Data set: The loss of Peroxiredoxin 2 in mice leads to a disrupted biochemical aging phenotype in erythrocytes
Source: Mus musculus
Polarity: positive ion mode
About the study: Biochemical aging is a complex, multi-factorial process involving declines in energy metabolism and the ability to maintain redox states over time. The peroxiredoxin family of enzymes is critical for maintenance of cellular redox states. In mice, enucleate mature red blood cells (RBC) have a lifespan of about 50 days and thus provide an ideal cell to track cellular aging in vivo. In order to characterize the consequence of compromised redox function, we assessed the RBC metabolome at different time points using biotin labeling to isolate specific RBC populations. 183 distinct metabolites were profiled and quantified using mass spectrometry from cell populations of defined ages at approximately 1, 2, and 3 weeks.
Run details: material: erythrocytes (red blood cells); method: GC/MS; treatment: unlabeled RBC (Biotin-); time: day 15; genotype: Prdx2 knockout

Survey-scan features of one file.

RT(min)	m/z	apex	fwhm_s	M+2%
12.06	54.2	1.0e5	1	-
12.06	68.0	9.9e4	1	-
12.06	57.1	8.9e4	1	-
12.06	83.9	8.2e4	2	-
12.06	82.2	8.1e4	1	-
12.06	98.1	7.4e4	2	-
12.06	146.0	7.2e4	2	-
12.07	69.0	1.9e5	1	-
12.07	83.2	1.2e5	1	-
12.07	116.1	1.2e5	1	-
12.07	149.2	1.0e5	2	-
12.07	299.2	9.8e4	3	-
12.07	148.1	9.4e4	4	-
12.07	71.1	9.1e4	1	-
12.07	84.2	6.6e4	3	-
12.07	191.1	1.1e5	2	-
12.07	217.2	6.8e4	1	-
12.07	205.9	6.8e4	2	-
12.09	206.5	2.0e5	1	-
12.09	128.8	1.5e5	2	-
12.09	68.1	7.1e4	1	-
12.10	205.3	7.9e4	2	-
12.11	191.1	8.9e4	2	-
12.12	206.5	1.1e5	2	-
12.14	146.7	1.5e5	1	-
12.15	313.4	1.1e5	1	-
12.15	96.1	1.0e5	3	-
12.15	57.2	2.4e5	1	-
12.15	69.1	2.3e5	1	-
12.15	144.7	1.9e5	2	-
12.15	128.2	1.5e5	1	-
12.15	130.1	1.3e5	1	-
12.15	133.1	1.2e5	2	-
12.15	71.1	1.1e5	1	-
12.15	143.2	1.0e5	1	-
12.15	56.1	9.3e4	1	-
12.15	67.3	8.5e4	2	-
12.15	83.2	8.4e4	1	-
12.15	201.0	8.3e4	2	-
12.15	70.2	7.7e4	1	-
12.15	97.1	7.2e4	1	-
12.15	91.1	6.7e4	2	-
12.15	313.1	6.1e4	3	-
12.16	72.3	2.2e5	2	-
12.16	67.0	1.1e5	2	-
12.16	280.9	9.8e4	2	-
12.16	79.1	8.4e4	2	-
12.16	339.4	8.1e4	2	-
12.16	144.0	8.1e4	1	-
12.16	145.9	7.8e4	3	-
12.16	81.1	6.6e4	1	-
12.16	84.1	6.2e4	1	-
12.16	78.6	6.5e4	2	-
12.19	209.1	1.0e5	1	-
12.19	116.2	1.1e5	1	-
12.19	156.2	6.6e4	1	-
12.21	267.2	7.6e4	1	-
12.22	206.4	1.2e5	3	-
12.22	69.0	7.2e4	1	-
12.22	71.1	7.1e4	1	-
12.24	205.6	8.6e4	1	-
12.24	281.2	1.5e5	7	-
12.25	190.6	6.2e4	2	-
12.26	341.3	6.1e4	1	-
12.27	129.1	7.0e4	3	-
12.30	72.5	1.7e5	3	-
12.30	191.2	9.6e4	3	-
12.30	132.8	8.4e4	2	-
12.31	206.6	1.3e5	7	-
12.33	93.1	8.4e4	1	-
12.34	83.1	6.1e4	1	-
12.34	95.3	6.5e4	1	-
12.35	146.4	8.9e4	1	-
12.36	204.2	1.6e5	1	-
12.36	129.1	7.7e4	2	-
12.36	191.2	1.0e5	2	-
12.36	282.0	8.3e4	1	-
12.37	103.0	8.0e4	1	-
12.39	74.8	2.8e5	2	-
12.39	190.9	7.3e4	2	-
12.39	206.0	7.9e4	4	-
12.41	148.1	7.9e4	1	-
12.41	145.1	7.4e4	2	-
12.41	300.4	6.4e4	2	-
12.41	66.1	6.4e4	1	-
12.41	71.1	2.8e5	1	-
12.41	104.1	2.2e5	1	-
12.41	78.1	2.1e5	1	-
12.41	69.1	1.8e5	1	-
12.41	119.1	1.5e5	2	-
12.41	79.1	1.3e5	1	-
12.41	106.1	1.1e5	1	-
12.41	77.0	1.1e5	2	-
12.41	134.2	9.8e4	1	-
12.41	56.2	9.6e4	1	-
12.41	117.1	9.4e4	1	-
12.41	118.2	9.2e4	1	-
12.41	301.2	8.8e4	1	-
12.41	103.0	8.0e4	2	-
12.41	101.0	7.9e4	2	-
